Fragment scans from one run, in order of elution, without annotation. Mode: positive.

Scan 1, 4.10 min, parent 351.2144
351.210/100, 143.097/11, 244.089/11, 82.074/11, 109.029/11, 119.082/10, 163.101/9, 81.070/9, 101.059/9, 117.073/8
332.149/8, 166.943/8, 177.055/8, 233.094/7

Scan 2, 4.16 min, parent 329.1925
329.193/100, 316.055/82, 301.029/18, 168.001/10, 273.038/9, 149.058/6, 270.038/5, 259.056/5, 308.154/5, 165.017/5
169.002/5, 242.030/5, 177.051/4, 200.043/4

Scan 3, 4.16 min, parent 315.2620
212.199/100, 213.203/23, 212.165/11, 155.144/9, 143.101/8, 313.198/8, 212.051/7, 174.051/7, 263.197/6, 83.086/6
114.088/6, 220.093/6, 159.939/5, 243.135/5

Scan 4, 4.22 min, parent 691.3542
269.173/100, 413.216/25, 232.132/20, 149.130/17, 431.220/14, 349.238/14, 339.176/13, 269.134/12, 374.679/12, 173.043/11
218.900/10, 673.339/10, 689.167/10, 130.075/9

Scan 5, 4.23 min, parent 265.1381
265.139/100, 263.188/33, 141.076/20, 248.174/20, 155.055/18, 115.993/17, 147.078/17, 178.135/17, 249.142/16, 204.140/15
236.098/11, 189.128/10, 254.079/10

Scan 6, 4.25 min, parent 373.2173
373.220/100, 371.238/52, 211.061/25, 313.205/15, 196.034/13, 244.097/10, 316.124/7, 191.071/6, 193.138/6, 210.016/6
371.196/6, 183.084/6, 252.094/6, 365.653/6

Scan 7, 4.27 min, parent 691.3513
269.174/100, 511.287/18, 349.234/14, 270.178/13, 275.201/12, 179.142/8, 177.127/8, 195.135/7, 149.131/5, 689.255/5
413.216/5, 674.338/5, 689.155/5, 159.123/4

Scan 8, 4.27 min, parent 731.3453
731.347/100, 569.291/21, 728.338/7, 221.081/6, 325.160/4, 252.098/4, 270.177/4, 325.126/4, 177.055/3, 407.247/3
347.093/3, 729.383/3, 729.350/3, 428.081/3

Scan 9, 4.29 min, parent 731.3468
731.343/100, 569.293/29, 201.094/10, 728.328/7, 177.051/7, 207.075/6, 332.056/6, 369.273/6, 397.189/5, 457.203/5
221.083/5, 250.055/5, 365.101/5, 168.007/5

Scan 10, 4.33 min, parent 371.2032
371.202/100, 369.223/11, 291.071/5, 325.128/3, 145.052/3, 262.101/3, 314.079/3, 259.082/3, 186.093/3, 253.111/3
363.104/3, 171.010/3, 234.097/3, 298.147/3

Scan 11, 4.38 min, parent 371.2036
371.203/100, 286.080/8, 131.002/8, 369.227/8, 271.070/7, 300.049/7, 207.119/7, 269.030/7, 314.083/6, 119.017/5
97.104/5, 342.068/5, 301.186/5, 120.995/5

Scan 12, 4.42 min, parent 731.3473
728.384/100, 731.339/93, 727.388/72, 569.299/29, 729.331/28, 372.181/24, 89.058/21, 729.398/21, 667.343/18, 709.394/17
328.164/14, 173.092/14, 380.155/14, 334.060/14

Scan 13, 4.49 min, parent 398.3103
381.282/100, 117.089/51, 175.128/33, 223.090/19, 396.106/18, 265.201/15, 176.139/11, 189.041/11, 219.017/9, 239.160/9
324.246/9, 201.011/8, 233.176/7, 129.090/7

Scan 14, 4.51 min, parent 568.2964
99.043/100, 469.245/22, 223.086/20, 356.169/18, 365.180/18, 371.679/18, 318.064/17, 127.040/16, 286.130/16, 347.182/16
523.197/16, 223.164/15, 568.304/15, 151.074/15

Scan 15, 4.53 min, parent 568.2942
159.116/100, 177.126/70, 323.179/58, 117.068/32, 147.051/28, 347.157/25, 495.557/24, 431.244/22, 182.110/20, 102.067/19
145.044/19, 389.169/19, 133.082/19, 185.134/19

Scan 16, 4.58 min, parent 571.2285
569.292/100, 571.222/35, 159.115/19, 323.171/10, 117.067/7, 331.098/4, 115.055/4, 175.047/3, 471.204/3

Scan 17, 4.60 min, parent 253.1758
253.177/100, 169.056/16, 221.011/10, 227.018/8, 133.095/8, 165.110/7, 193.120/7, 105.069/6, 161.096/6, 147.117/5
170.933/5, 238.059/5, 99.044/5, 179.141/5

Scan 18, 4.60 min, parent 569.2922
569.295/100, 159.119/15, 117.072/14, 567.300/12, 471.227/11, 163.007/10, 346.227/10, 220.105/9, 220.137/9, 373.215/9
127.044/9, 206.042/8, 537.331/8, 292.124/8

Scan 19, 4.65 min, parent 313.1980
313.197/100, 311.184/6, 149.040/3, 150.096/3, 181.108/3, 159.077/2, 123.043/2, 237.130/2, 231.016/2, 266.004/2
283.097/2, 212.098/2, 260.107/2, 238.127/2

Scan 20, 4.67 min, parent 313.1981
313.197/100, 311.184/4, 219.087/1, 271.161/1, 149.050/1, 105.029/1, 182.115/1, 311.135/1, 295.048/1, 213.103/1
235.064/1

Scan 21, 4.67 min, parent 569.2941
569.295/100, 407.900/10, 287.134/10, 250.182/9, 251.120/9, 269.028/8, 233.155/7, 323.115/7, 89.058/7, 310.114/7
566.277/7, 439.053/6, 548.494/6, 195.116/6

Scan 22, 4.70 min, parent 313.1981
313.198/100, 254.058/13, 282.050/7, 255.059/4, 300.064/3, 137.096/2, 311.180/2, 154.029/2, 252.043/1, 105.092/1
301.058/1, 203.136/1, 226.055/1, 226.117/1

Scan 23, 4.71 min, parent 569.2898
569.288/100, 380.128/11, 252.184/10, 184.099/10, 211.145/10, 291.186/10, 158.049/10, 425.173/10, 448.191/10, 89.045/9
148.115/9, 191.031/9, 209.063/9, 481.235/9

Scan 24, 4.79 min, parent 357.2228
357.223/100, 329.060/14, 344.092/5, 169.010/3, 311.051/3, 355.171/2, 280.914/2, 113.096/2, 286.047/2, 310.075/2
208.026/2, 354.952/2, 197.004/2, 323.261/2

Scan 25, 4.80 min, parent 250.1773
226.048/100, 233.205/98, 117.096/78, 180.046/78, 177.010/72, 97.063/67, 165.058/67, 168.074/65, 173.103/63, 118.091/60
155.017/50, 137.095/42, 160.959/40, 233.863/28

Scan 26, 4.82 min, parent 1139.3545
395.109/100, 396.113/20, 767.232/12, 365.062/5, 768.233/4

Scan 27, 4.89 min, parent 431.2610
431.257/100, 429.281/18, 371.244/8, 375.218/4, 228.125/4, 198.130/3, 332.210/3, 217.082/3, 343.072/3, 141.013/3
223.003/3, 121.100/3, 171.062/3, 253.145/3

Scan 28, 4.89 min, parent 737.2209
395.113/100, 365.099/45, 397.128/21, 366.105/17, 396.107/13, 484.073/7, 375.186/7, 217.001/6, 359.177/6, 403.203/6
694.382/6, 160.123/6, 239.081/6, 262.119/5

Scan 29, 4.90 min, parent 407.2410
407.239/100, 367.083/21, 101.057/15, 405.228/11, 405.131/10, 233.103/8, 383.173/8, 405.165/7, 155.098/7, 329.064/6
99.080/6, 259.846/6, 82.941/6, 275.145/5

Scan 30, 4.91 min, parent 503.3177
503.319/100, 501.305/31, 115.073/4, 486.189/3, 483.315/3, 425.304/2, 480.216/2, 449.101/2, 331.215/2, 349.276/2
421.075/2, 175.131/2, 219.053/2, 467.093/2

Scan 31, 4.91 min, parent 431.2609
431.265/100, 429.283/31, 371.242/18, 275.135/13, 186.128/11, 294.009/11, 155.108/10, 348.179/9, 413.123/9, 331.080/9
344.653/9, 391.271/9, 240.234/8, 267.099/8

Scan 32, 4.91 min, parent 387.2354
387.237/100, 359.075/28, 385.246/10, 374.094/10, 373.105/7, 366.064/7, 138.050/6, 201.053/6, 301.031/6, 252.154/6
315.043/5, 163.998/5, 274.077/5, 155.095/5

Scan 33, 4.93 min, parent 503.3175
503.318/100, 501.304/12, 117.091/2, 374.149/1, 447.289/1, 266.055/1, 489.224/1, 339.144/1, 382.163/1, 402.074/1
440.100/1, 155.091/1, 172.065/1, 145.048/1

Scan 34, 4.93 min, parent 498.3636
117.089/100, 498.362/96, 115.075/83, 175.131/52, 349.255/29, 309.220/23, 153.098/23, 481.333/20, 367.264/19, 483.355/19
231.162/18, 98.066/18, 291.226/18, 428.047/18

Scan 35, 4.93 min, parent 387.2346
387.234/100, 359.074/13, 385.235/13, 119.080/8, 219.061/7, 269.993/7, 185.066/7, 95.083/7, 165.052/7, 177.056/6
345.093/6, 374.097/5, 385.272/5, 272.065/5

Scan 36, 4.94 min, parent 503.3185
503.318/100, 501.304/8, 500.368/1, 279.160/1, 483.353/1, 321.037/1, 189.007/1, 499.374/1, 374.155/1, 471.168/1
470.730/1, 227.142/1, 453.280/1, 358.236/1

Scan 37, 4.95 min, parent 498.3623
117.089/100, 175.130/68, 498.360/55, 115.073/28, 483.357/15, 496.307/13, 193.143/12, 233.164/11, 265.081/11, 487.206/11
368.743/11, 127.039/10, 95.051/10, 416.185/10

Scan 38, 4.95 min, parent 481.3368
117.091/100, 175.132/74, 233.176/49, 115.075/43, 155.094/20, 176.136/15, 118.096/15, 97.062/12, 189.047/12, 225.041/12
193.014/11, 422.070/10, 87.037/10, 129.993/10

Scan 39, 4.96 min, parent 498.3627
498.358/100, 175.133/86, 117.091/61, 116.079/35, 483.348/33, 115.076/32, 233.168/32, 234.179/30, 291.211/28, 271.194/27
349.257/24, 134.092/23, 481.331/23, 241.072/22

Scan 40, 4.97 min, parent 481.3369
117.090/100, 175.134/46, 115.074/40, 231.154/27, 118.091/17, 234.178/16, 233.176/13, 155.096/13, 277.114/12, 279.145/12
211.148/12, 245.310/12, 226.051/11, 454.234/11

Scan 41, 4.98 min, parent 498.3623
117.089/100, 498.361/89, 175.129/62, 233.175/31, 231.163/28, 115.075/18, 291.217/14, 234.181/11, 99.079/11, 213.147/11
481.331/10, 483.346/10, 176.133/9, 429.803/9

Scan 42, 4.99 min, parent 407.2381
407.236/100, 405.225/41, 205.043/15, 315.658/11, 301.080/10, 229.132/9, 291.102/9, 314.991/9, 275.213/8, 266.187/7
357.010/7, 226.164/6, 405.134/6, 351.142/5

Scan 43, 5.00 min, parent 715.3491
715.349/100, 553.296/9, 347.089/7, 506.681/6, 340.084/6, 351.247/5, 712.871/5, 260.199/5, 179.155/5, 240.050/5
359.152/5, 439.950/5, 259.200/5, 345.118/4

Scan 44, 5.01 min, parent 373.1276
373.122/100, 371.234/41, 343.077/35, 329.089/12, 342.105/9, 327.091/9, 344.071/9, 358.114/9, 315.084/8, 153.048/7
168.073/7, 217.040/7, 147.054/7, 328.094/7

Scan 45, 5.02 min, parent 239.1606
183.098/100, 239.160/75, 225.045/21, 220.102/14, 223.165/13, 83.083/11, 165.088/11, 95.083/10, 159.113/10, 121.098/9
192.081/9, 227.020/9, 171.082/8, 223.071/8

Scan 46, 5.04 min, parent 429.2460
429.246/100, 427.240/14, 427.093/6, 426.825/5, 327.195/4, 243.067/4, 335.176/4, 98.105/4, 211.129/4, 177.040/3
363.120/3, 116.065/3, 165.128/3, 209.123/3

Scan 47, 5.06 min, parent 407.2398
407.243/100, 101.060/19, 405.222/19, 320.885/14, 321.167/14, 115.071/13, 159.101/11, 251.085/11, 217.120/11, 375.103/11
202.087/10, 345.090/10, 165.052/10, 297.052/10

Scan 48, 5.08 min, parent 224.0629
149.022/100, 177.052/53, 209.010/23, 190.999/21, 207.027/16, 224.064/13, 208.031/12, 210.013/10, 121.028/9, 178.058/9
148.988/7, 153.026/7, 107.047/6, 169.032/6

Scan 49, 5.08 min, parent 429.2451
429.245/100, 427.268/8, 162.080/8, 265.155/6, 318.970/5, 166.010/5, 335.160/5, 83.038/5, 296.924/5, 413.291/5
119.082/5, 210.055/4, 183.026/4, 356.987/4

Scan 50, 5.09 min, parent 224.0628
177.054/100, 149.021/88, 207.029/33, 150.024/22, 209.011/14, 85.032/9, 156.027/9, 121.030/8, 206.997/8, 224.061/8
210.010/7, 214.986/7, 169.049/6, 135.066/6

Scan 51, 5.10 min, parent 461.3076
461.305/100, 459.290/12, 459.252/3, 117.094/2, 165.040/2, 289.107/2, 408.121/2, 181.114/2, 215.020/2, 275.174/2
421.172/2, 284.956/1, 363.054/1, 419.992/1

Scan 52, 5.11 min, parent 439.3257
117.090/100, 175.134/69, 245.079/38, 233.171/28, 439.321/23, 99.076/18, 131.057/13, 279.084/12, 189.153/11, 268.986/11
93.065/10, 436.777/10, 218.073/9, 233.054/9

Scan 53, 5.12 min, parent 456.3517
456.350/100, 117.089/67, 439.321/57, 175.131/37, 291.215/24, 175.108/23, 453.280/18, 233.170/16, 277.181/15, 415.142/14
247.081/13, 249.141/13, 400.256/13, 217.072/12

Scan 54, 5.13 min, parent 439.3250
117.090/100, 131.105/25, 233.172/24, 437.219/20, 176.126/20, 175.132/20, 115.073/19, 210.121/15, 245.077/14, 149.118/12
349.257/12, 205.090/12, 241.068/11, 403.963/10

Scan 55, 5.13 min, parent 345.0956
345.093/100, 330.076/22, 315.044/20, 343.204/18, 329.063/15, 148.046/11, 284.070/10, 131.974/10, 299.061/10, 155.101/10
331.072/10, 302.166/9, 202.895/9, 213.056/9

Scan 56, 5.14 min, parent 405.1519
241.070/100, 403.136/33, 211.023/18, 183.031/13, 242.072/11, 226.049/9, 286.081/7, 236.068/7, 330.062/7, 399.202/6
331.041/5, 168.007/5, 177.054/5, 244.055/5

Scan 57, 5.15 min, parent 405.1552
241.068/100, 405.153/90, 403.130/48, 211.020/36, 191.073/33, 183.029/30, 226.048/28, 330.024/19, 152.116/17, 272.133/16
227.135/15, 242.075/15, 373.086/15, 202.121/13

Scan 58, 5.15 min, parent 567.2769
567.278/100, 179.182/17, 199.133/16, 523.164/16, 408.178/15, 485.184/15, 116.983/14, 235.814/14, 434.083/14, 80.052/13
284.236/13, 232.132/13, 481.257/13, 177.072/12

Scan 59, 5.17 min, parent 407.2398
407.239/100, 211.020/14, 241.068/11, 156.035/9, 242.072/9, 236.122/9, 183.095/7, 212.030/7, 213.144/7, 261.083/7
106.032/7, 230.038/6, 405.110/6, 405.158/6

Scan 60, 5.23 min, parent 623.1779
401.069/100, 623.173/74, 416.093/34, 371.058/26, 409.082/16, 410.094/13, 392.059/11, 392.310/10, 133.088/9, 393.073/9
403.070/9, 372.049/9, 491.515/8, 600.649/7

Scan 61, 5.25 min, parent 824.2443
425.120/100, 395.073/25, 426.122/12, 410.097/10, 623.177/7, 623.685/6, 401.067/5, 396.076/4

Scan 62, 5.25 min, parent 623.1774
401.071/100, 623.175/77, 402.073/29, 392.065/23, 416.094/23, 407.095/16, 320.040/16, 425.122/16, 188.108/14, 358.051/12
265.165/12, 292.009/12, 313.085/12, 371.722/12

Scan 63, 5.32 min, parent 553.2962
553.299/100, 344.129/11, 329.149/10, 105.032/10, 157.124/10, 349.281/10, 466.202/9, 89.055/8, 223.132/8, 187.114/8
510.231/8, 519.313/8, 383.212/7, 535.282/7

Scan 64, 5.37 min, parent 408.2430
408.244/100, 309.168/17, 382.082/13, 245.023/12, 355.220/12, 149.103/11, 101.094/11, 110.976/10, 132.087/10, 306.978/10
177.056/9, 325.139/9, 353.197/9, 395.282/9

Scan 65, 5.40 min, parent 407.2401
407.239/100, 405.225/11, 165.072/6, 347.155/6, 200.033/4, 306.076/4, 245.149/4, 405.157/4, 170.111/4, 168.081/4
274.094/3, 224.116/3, 325.142/3, 202.111/3

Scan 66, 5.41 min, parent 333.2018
333.201/100, 331.188/51, 284.695/9, 326.112/7, 289.021/6, 303.116/6, 331.115/6, 109.092/5, 124.975/5, 145.050/5
247.085/4, 275.182/4, 149.097/4, 184.036/3

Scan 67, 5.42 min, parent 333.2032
333.203/100, 331.195/16, 204.022/7, 129.066/7, 217.176/6, 219.074/6, 149.062/5, 177.044/5, 221.123/4, 287.127/4

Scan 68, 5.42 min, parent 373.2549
373.258/100, 371.240/57, 371.654/8, 122.050/7, 343.075/7, 217.120/6, 267.012/6, 313.958/5, 189.107/5, 303.083/5
315.044/5, 315.142/5, 297.009/5, 133.101/4

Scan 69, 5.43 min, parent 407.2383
407.239/100, 405.222/21, 156.088/10, 156.064/10, 233.038/8, 365.084/8, 238.996/7, 358.163/7, 339.227/6, 354.150/6
260.003/6, 350.177/6, 375.109/6, 387.062/6

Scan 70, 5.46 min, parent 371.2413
371.240/100, 369.225/8, 101.057/1, 322.145/1, 364.215/1, 343.123/1, 352.276/1, 105.036/1, 309.145/1, 216.122/1
242.197/1, 119.082/1, 333.199/1, 149.040/1

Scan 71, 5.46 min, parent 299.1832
240.230/100, 107.081/73, 251.133/66, 141.123/64, 241.230/48, 136.081/39, 171.010/39, 137.061/36, 268.984/34

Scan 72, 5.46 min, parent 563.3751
561.360/100, 563.373/59, 560.352/19, 548.816/6, 559.772/5, 297.168/5, 540.521/5, 233.172/5, 419.002/5, 450.120/5
482.178/5, 249.134/4, 278.203/4, 559.345/4

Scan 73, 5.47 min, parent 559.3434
559.347/100, 322.049/16, 117.090/16, 229.096/12, 481.199/12, 236.964/12, 233.175/11, 556.407/11, 519.202/10, 175.152/10
246.026/9, 471.060/9, 553.264/9, 353.987/9

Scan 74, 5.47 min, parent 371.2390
371.241/100, 81.070/2, 369.224/2, 271.170/1, 145.038/1, 166.130/1, 194.133/1, 338.058/1, 329.114/1, 250.092/1
354.218/1, 227.131/1, 246.109/1, 353.964/1

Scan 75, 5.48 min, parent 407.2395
407.241/100, 222.109/11, 315.043/8, 405.116/7, 122.105/7, 237.143/6, 289.036/5, 341.170/5, 109.096/5, 295.150/5
358.143/5, 123.117/5, 332.175/5, 405.309/4

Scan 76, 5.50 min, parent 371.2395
371.239/100, 95.085/3, 253.183/3, 343.090/3, 245.109/2, 257.176/2, 342.676/2, 302.029/2, 299.111/2, 329.002/2
184.039/2, 269.165/2, 320.224/2, 209.092/2

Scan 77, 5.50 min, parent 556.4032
117.088/100, 233.173/60, 556.407/57, 517.191/30, 223.138/19, 181.083/18, 115.962/17, 211.139/16, 477.581/16, 549.501/15
540.345/14, 220.058/14, 370.974/14, 554.389/14

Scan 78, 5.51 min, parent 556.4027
556.409/100, 175.134/56, 115.073/55, 117.090/54, 341.148/45, 291.213/44, 322.053/44, 554.404/40, 277.090/38, 308.031/36
233.171/35, 155.109/33, 300.067/33, 548.833/32

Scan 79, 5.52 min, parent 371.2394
371.239/100, 201.174/11, 282.128/11, 85.062/10, 201.087/10, 343.063/10, 177.053/10, 208.987/8, 282.048/8, 197.022/6
343.087/6, 369.231/6, 329.169/6, 323.935/5

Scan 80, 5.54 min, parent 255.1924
255.190/100, 149.082/8, 135.087/8, 243.088/4

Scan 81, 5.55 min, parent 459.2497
333.240/100, 334.237/31, 259.206/26, 175.147/21, 389.108/18, 241.194/14, 407.128/14, 201.056/14, 171.122/12, 127.014/12
98.981/10, 203.057/9, 381.213/9, 131.082/8

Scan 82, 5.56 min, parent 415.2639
415.269/100, 413.256/12, 357.156/10, 139.071/9, 407.146/9, 293.933/8, 299.173/7, 357.198/7, 387.238/7, 413.286/7
343.347/6, 344.119/6, 369.187/6, 333.021/4

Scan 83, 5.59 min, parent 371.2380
371.239/100, 125.097/18, 356.078/12, 275.096/11, 353.279/10, 283.085/10, 360.065/9, 277.221/8, 255.170/8, 275.140/8
369.281/8, 113.060/8, 312.076/7, 99.047/7

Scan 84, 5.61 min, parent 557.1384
359.113/100, 360.114/35, 344.090/20, 339.024/19, 397.060/18, 117.092/18, 377.154/16, 115.073/16, 451.097/15, 401.050/14
357.006/14, 451.135/14, 539.393/13, 347.243/13

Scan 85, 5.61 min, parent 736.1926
381.094/100, 379.247/41, 359.112/13, 382.096/9, 380.247/9, 451.096/3, 383.094/3

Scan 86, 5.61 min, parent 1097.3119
381.094/100, 382.097/17, 379.246/11, 359.111/7, 739.194/3

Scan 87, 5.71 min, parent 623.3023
323.147/100, 621.412/44, 324.147/23, 324.178/12, 531.281/9, 605.211/9, 269.130/8, 367.131/8, 118.093/8, 275.206/8
324.373/8, 277.106/8, 309.950/7, 117.089/7

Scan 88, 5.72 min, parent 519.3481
519.348/100, 517.326/11, 388.157/2, 451.081/2, 486.372/2, 187.110/2, 129.082/2, 395.478/2, 494.948/2, 370.204/2
336.071/1, 433.120/1, 183.115/1, 145.011/1

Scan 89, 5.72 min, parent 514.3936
117.089/100, 175.129/64, 514.396/60, 233.175/43, 118.093/39, 279.192/35, 291.214/32, 235.191/31, 185.137/29, 360.953/28
133.083/25, 130.072/24, 171.138/23, 194.080/21

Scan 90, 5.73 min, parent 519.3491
519.348/100, 517.334/12, 429.294/2, 273.133/2, 117.101/2, 214.016/2, 328.150/2, 354.279/2, 517.268/2, 206.080/2
391.158/2, 284.183/2, 346.105/2, 281.940/2

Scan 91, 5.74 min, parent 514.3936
514.398/100, 175.132/99, 233.175/95, 117.089/61, 176.132/49, 413.124/42, 381.276/41, 87.038/35, 293.215/34, 114.988/27
148.986/27, 215.122/27, 347.086/27, 397.170/27

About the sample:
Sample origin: Citrus sinensis
MS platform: maXis 4G
Material: leaf
Strain: Valencia orange
Extract: ethanol
Data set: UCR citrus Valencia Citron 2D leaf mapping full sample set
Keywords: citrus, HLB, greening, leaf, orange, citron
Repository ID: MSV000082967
